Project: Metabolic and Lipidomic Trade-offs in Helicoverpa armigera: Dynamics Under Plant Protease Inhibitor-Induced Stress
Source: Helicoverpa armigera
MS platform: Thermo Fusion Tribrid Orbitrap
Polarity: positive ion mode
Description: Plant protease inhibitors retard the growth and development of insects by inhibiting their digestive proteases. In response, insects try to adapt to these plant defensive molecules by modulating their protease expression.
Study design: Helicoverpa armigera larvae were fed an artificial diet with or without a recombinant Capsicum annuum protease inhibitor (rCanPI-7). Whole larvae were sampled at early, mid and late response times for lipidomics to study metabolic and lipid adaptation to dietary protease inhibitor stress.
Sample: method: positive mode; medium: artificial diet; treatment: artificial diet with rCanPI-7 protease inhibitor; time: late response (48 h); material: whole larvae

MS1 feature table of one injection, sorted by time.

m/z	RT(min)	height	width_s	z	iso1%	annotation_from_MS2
407.2876	1.29	2.5e6	13	1	25	FA 18:3 amide of glutamine, C23H38N2O4 [M+H]+
447.2799	1.29	2.2e6	11	1	26
335.2557	1.29	1.7e6	15	1	24
335.2169	1.33	3.7e6	17	1	20	C18H32NaO4+
520.2636	1.33	3.6e6	13	1	26	C24H43NO9P+
351.1907	1.33	2.2e6	15	1	17
802.5109	1.33	2.0e6	11	1	35
466.2896	1.33	2.0e6	13	1	21
337.2325	1.36	1.2e7	13	1	20
279.2298	1.36	4.1e6	13	1	20
297.2403	1.36	3.1e6	13	1	18	C18H33O3+
353.2063	1.36	2.1e6	11	1	20
758.4849	1.36	1.8e6	11	1	39	C36H72NO15+
286.3084	1.36	1.8e6	11	1	19
714.4589	1.39	1.7e6	11	1	43	C34H68NO14+
392.2517	1.39	1.6e6	11	-	-	C21H34N3O4+
518.3079	1.48	2.7e6	17	1	33
492.3052	1.51	5.5e6	13	1	26
539.2371	1.51	3.7e6	15	1	33
538.3469	1.55	2.9e6	13	1	26	C26H52NO8P [M+H]+
346.3292	1.58	1.5e7	9	1	22
302.3033	1.61	1.6e8	11	1	20
419.2376	1.61	1.9e6	9	1	26
542.3205	1.64	9.0e6	13	1	30
597.2996	1.64	8.2e6	15	1	31
579.2891	1.64	3.7e6	20	1	31
427.3137	1.64	2.9e6	13	1	22
449.2957	1.64	2.0e6	9	1	26	C23H42N2NaO5+
337.2713	1.67	6.5e6	20	1	22
819.6172	1.67	3.3e6	9	1	59
500.2740	1.67	2.0e6	15	-	-	C25H43NO7P+
518.3211	1.70	3.8e8	15	1	28
522.2786	1.70	3.2e7	16	1	27
993.5876	1.70	7.4e6	11	1	51
1035.6345	1.70	5.0e6	9	1	58
335.2557	1.70	4.4e6	13	1	22
997.5463	1.70	2.3e6	13	1	59
476.2741	1.73	9.7e7	13	1	25	C23H43NO7P+
540.3025	1.73	1.3e7	22	1	29
951.5410	1.73	3.8e6	13	1	46
556.2764	1.73	3.1e6	20	1	29
518.2984	1.73	2.5e6	15	1	22
498.2557	1.73	2.2e6	20	1	18	C23H42NO7P [M+Na]+
468.3054	1.79	1.4e7	13	1	23	C22H47NO7P+
258.2773	1.79	3.4e6	11	1	16
856.5622	1.79	2.4e6	11	1	51
506.3209	1.82	4.7e6	11	1	28
407.2876	1.82	3.7e6	13	1	27	FA 18:3 amide of glutamine, C23H38N2O4 [M+H]+
480.3052	1.82	2.4e6	13	1	27
316.3187	1.85	6.3e6	24	1	20	C19H42NO2+
357.2723	1.88	6.1e6	11	1	20	Gln-C14:0, C19H36N2O4 [M+H]+
379.2541	1.88	2.1e6	11	1	19
309.2402	1.91	1.7e6	24	1	21	C19H33O3+
494.3209	1.95	5.8e7	11	1	26
516.3030	1.95	5.5e6	9	1	24
512.3397	1.95	4.0e6	15	2	56
534.3525	1.95	2.8e6	13	2	55
300.2876	1.95	2.0e6	9	1	17
353.2661	1.95	1.7e6	17	1	26
393.2584	1.95	1.6e6	13	1	22
490.3268	1.98	4.7e6	15	2	53
962.6197	2.01	2.6e6	15	1	54
452.2740	2.01	2.4e6	18	1	23	C21H43NO7P+
918.5937	2.04	5.2e6	15	1	49
468.3136	2.04	3.6e6	15	2	55
349.2325	2.04	1.7e6	17	1	24
874.5678	2.07	9.5e6	15	1	47
301.1389	2.07	5.1e6	11	1	16
830.5420	2.10	1.2e7	13	1	44
277.2142	2.10	4.1e6	13	1	20	C18H29O2+
317.2064	2.10	2.2e6	11	1	21
295.2246	2.10	2.0e6	15	1	20	C18H31O3+
279.1571	2.10	1.9e6	13	1	17
786.5160	2.13	1.2e7	13	1	44
485.2865	2.13	7.9e6	9	1	31	C29H41O6+
502.3130	2.13	5.0e6	9	1	32	C29H44NO6+
383.2877	2.13	3.5e6	15	1	25	C21H39N2O4+
351.2481	2.13	3.4e6	9	1	19
878.5994	2.13	2.2e6	11	1	52
311.2558	2.13	1.7e6	13	-	-	C19H35O3+
834.5732	2.16	4.9e6	11	1	45
542.3181	2.19	2.4e7	7	1	30	C26H50NO7P [M+Na]+
742.4901	2.19	1.3e7	9	1	30	C36H72NO14+
1061.6477	2.19	1.1e7	5	1	56	C52H100N2NaO14P2+
790.5472	2.19	7.8e6	7	1	35
698.4640	2.19	6.4e6	9	1	25	C34H68NO13+
482.3207	2.19	4.4e6	16	1	22
1050.6536	2.19	2.9e6	5	-	-
1013.6504	2.19	1.8e6	5	1	53
520.3601	2.22	7.4e6	21	-	-
746.5214	2.22	4.1e6	14	1	50
520.3795	2.22	1.7e6	26	-	-
654.4378	2.22	1.6e6	14	1	28
520.3729	2.22	1.6e6	26	-	-
520.3367	2.25	1.5e9	22	1	29
1039.6651	2.25	1.2e8	16	1	59
502.3258	2.25	5.2e6	17	1	27
521.3155	2.25	3.5e6	22	1	13
997.6184	2.31	6.8e7	15	1	55
520.3187	2.31	9.7e6	21	1	37
520.3004	2.31	2.2e6	16	1	39
478.3098	2.31	1.9e6	19	1	26
478.2895	2.34	3.3e8	21	1	25
955.5720	2.34	2.9e7	14	1	55
337.2712	2.34	1.6e7	15	1	24
702.4950	2.34	3.1e6	15	1	35
658.4695	2.37	2.4e6	14	1	36
524.2940	2.39	5.3e6	26	1	26	C24H46NO9P [M+H]+
500.2716	2.39	2.5e6	40	-	-	C23H44NNaO7P+
886.5858	2.45	2.5e6	14	1	47
424.3391	2.45	2.4e6	15	1	36	C25H46NO4+
614.4438	2.45	1.6e6	14	1	42
409.3032	2.48	5.7e7	15	1	26	C23H41N2O4+
487.2939	2.48	1.6e6	33	-	-
504.3204	2.51	8.1e6	33	1	31
460.2789	2.54	1.7e6	26	1	29
508.3364	2.56	5.0e6	16	1	25
1019.6010	2.59	2.5e6	37	1	52
950.6147	2.59	2.4e6	17	1	56
431.2851	2.59	2.2e6	25	1	30	C23H40N2NaO4+
374.3602	2.65	4.8e6	14	1	21	C22H48NO3+
849.6639	2.65	2.0e6	11	1	53
330.3343	2.71	6.2e7	14	1	23	C20H44NO2+
542.3181	2.74	2.2e7	25	1	27
558.2920	2.74	3.2e6	23	1	25
838.5517	2.80	2.1e6	13	1	48
820.5941	2.83	2.1e6	15	1	50
776.5680	2.89	4.3e6	15	1	47
1015.6662	2.92	4.4e6	11	1	51
814.5516	2.92	2.9e6	13	1	45
1037.6476	2.92	2.1e6	13	1	67
286.3083	2.92	2.0e6	18	1	23
973.6192	2.92	2.0e6	11	1	59
496.3367	2.95	2.6e8	15	1	27	C24H51NO7P+
518.3186	2.95	1.9e7	18	1	27	C24H50NNaO7P+
732.5420	2.95	4.7e6	16	1	45
991.6658	2.95	4.5e6	13	1	57	C48H101N2O14P2+
534.2920	2.95	2.3e6	18	1	28
1013.6477	2.98	3.7e6	11	1	56	C48H100N2NaO14P2+
454.2897	3.01	2.1e6	15	-	-	LPE 16:0, C21H44NO7P [M+H]+
356.3497	3.05	1.7e7	17	1	22	C22H46NO2+
688.5160	3.05	5.4e6	18	1	39
483.2708	3.05	1.9e6	17	1	28
644.4901	3.14	4.5e6	15	1	36	C32H70NO11+
407.2851	3.14	1.9e6	11	-	-
385.3033	3.17	1.1e7	15	1	22	Gln-C16:0, C21H40N2O4 [M+H]+
400.3393	3.17	3.7e6	11	1	23	C23H46NO4+
544.3336	3.20	2.9e7	22	1	30	C26H52NO7P [M+Na]+
600.4642	3.20	4.7e6	11	1	36
560.3073	3.20	3.4e6	9	1	28
1039.6632	3.20	2.3e6	9	1	53
1065.6785	3.23	1.2e7	9	1	52	C52H104N2NaO14P2+
522.3252	3.23	6.2e6	11	-	-
556.4381	3.23	3.0e6	14	1	31
805.0061	3.23	2.3e6	9	2	101
1066.1803	3.23	1.9e6	7	1	24
1041.6808	3.23	1.8e6	9	1	65
522.3523	3.26	9.1e8	18	1	29	C26H53NO7P+
1017.6814	3.26	5.7e6	16	1	60
1043.6965	3.29	6.0e7	14	1	55	C52H105N2O14P2+
522.3342	3.29	8.4e6	18	1	27
522.3295	3.29	6.0e6	18	1	37
522.3429	3.32	1.5e7	11	1	22
522.3759	3.32	3.7e6	22	-	-
480.3052	3.35	1.1e8	16	1	25
1001.6500	3.35	2.2e7	12	1	51
339.2869	3.35	6.5e6	16	1	25	C21H39O3+
959.6037	3.35	5.4e6	10	1	48
504.3416	3.35	3.6e6	21	1	28
523.3312	3.35	1.8e6	18	-	-
512.4120	3.38	1.5e6	19	1	30	C26H58NO8+
1023.6319	3.41	2.5e6	16	1	67
502.2877	3.44	2.5e6	14	1	25
946.6252	3.44	1.6e6	14	-	-
426.3548	3.47	5.3e6	12	1	29	CAR 18:1, C25H47NO4 [M+H]+
309.2402	3.50	6.6e6	12	1	17
1028.6132	3.50	5.1e6	7	1	67
510.3520	3.50	2.8e6	12	-	-
277.2142	3.52	2.2e6	11	1	17	C18H29O2+
980.6164	3.52	1.9e6	10	1	55
411.3188	3.55	1.2e7	12	1	23	C23H43N2O4+
902.5989	3.55	2.8e6	12	1	60
1006.6310	3.58	4.5e7	19	1	62
858.5731	3.58	3.3e6	14	1	57
485.3035	3.58	1.9e6	9	-	-
485.3074	3.61	4.3e6	25	1	17
986.6527	3.61	2.6e6	19	1	66
319.1881	3.61	2.2e6	36	1	19
502.3415	3.61	1.8e6	12	-	-
485.2867	3.64	7.7e8	36	1	31	C29H41O6+
502.3131	3.64	6.7e8	31	1	32	C29H44NO6+
337.1985	3.64	3.8e7	36	1	22	C19H29O5+
351.1777	3.64	1.6e7	34	1	21	C19H27O6+
467.2759	3.64	1.0e7	36	-	-
986.5925	3.67	4.9e8	20	1	64
502.2960	3.67	3.6e6	24	-	-
814.5471	3.67	3.1e6	19	1	47
964.5848	3.69	1.1e7	17	1	54
485.2659	3.69	5.5e6	36	-	-
502.2912	3.69	4.6e6	31	1	32
